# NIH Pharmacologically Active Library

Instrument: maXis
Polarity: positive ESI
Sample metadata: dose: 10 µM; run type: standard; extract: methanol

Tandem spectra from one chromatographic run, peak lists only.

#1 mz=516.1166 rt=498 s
#质荷比	相对强度 %
116.0533	100
513.4124	22
275.9072	18
228.9680	16
230.9673	13
177.9753	13
231.9682	12
229.9718	11
148.0247	10
514.4148	10

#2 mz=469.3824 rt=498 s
#质荷比	相对强度 %
469.3827	100
287.1709	20
245.1488	17
427.3021	16
453.3732	14
466.3663	14
429.2756	14
271.1971	13
199.0273	13
212.1267	13

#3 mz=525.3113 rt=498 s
#质荷比	相对强度 %
525.3063	100
523.3860	44
485.2946	30
492.2624	22
305.3143	20
387.2691	20
163.1528	19
262.1297	19
474.8184	18
351.9096	17

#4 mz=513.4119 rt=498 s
#质荷比	相对强度 %
116.0541	100
513.4076	54
228.9622	36
229.9735	26
238.9624	22
275.9063	19
210.9557	14
200.9107	12
239.9683	12
177.9756	11

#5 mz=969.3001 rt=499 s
#质荷比	相对强度 %
358.9796	100
360.9788	60
116.0538	20
359.9804	18
229.9741	13
361.9808	11
362.9728	9
239.9712	5
231.9717	5
516.1141	5

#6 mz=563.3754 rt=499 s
#质荷比	相对强度 %
563.3774	100
561.4046	44
561.3718	32
561.3881	32
524.4100	29
525.3107	27
281.3125	24
321.1428	23
292.3001	23
98.9890	22

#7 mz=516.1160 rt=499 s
#质荷比	相对强度 %
116.0536	100
117.0564	16
228.9651	14
229.9758	14
200.9081	13
513.4140	11
285.9846	9
230.9599	8
275.9051	8
149.0220	7

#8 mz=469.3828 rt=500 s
#质荷比	相对强度 %
469.3776	100
408.2616	23
173.1369	18
181.0959	18
260.2032	18
314.1268	18
238.9868	17
457.8893	16
109.1017	16
283.1449	16

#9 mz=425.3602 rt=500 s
#质荷比	相对强度 %
425.3599	100
301.1313	19
408.2213	17
164.0133	15
263.1264	15
137.0968	15
246.2002	15
142.0912	13
406.8633	13
420.1375	13

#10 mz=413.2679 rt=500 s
#质荷比	相对强度 %
410.3884	100
207.2047	55
177.1590	51
398.3364	51
413.2726	49
226.1761	48
107.9702	47
112.9546	47
198.1299	47
177.1325	43

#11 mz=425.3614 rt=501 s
#质荷比	相对强度 %
425.3568	100
423.3282	31
290.2488	26
391.2614	26
394.8894	26
152.8989	25
165.1420	24
248.1387	22
285.2522	22
358.1351	22

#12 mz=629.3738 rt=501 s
#质荷比	相对强度 %
629.3700	100
461.9830	14
626.3961	14
377.2150	13
199.0950	13
502.7974	13
627.3942	13
65.9594	13
348.7882	13
294.8854	12
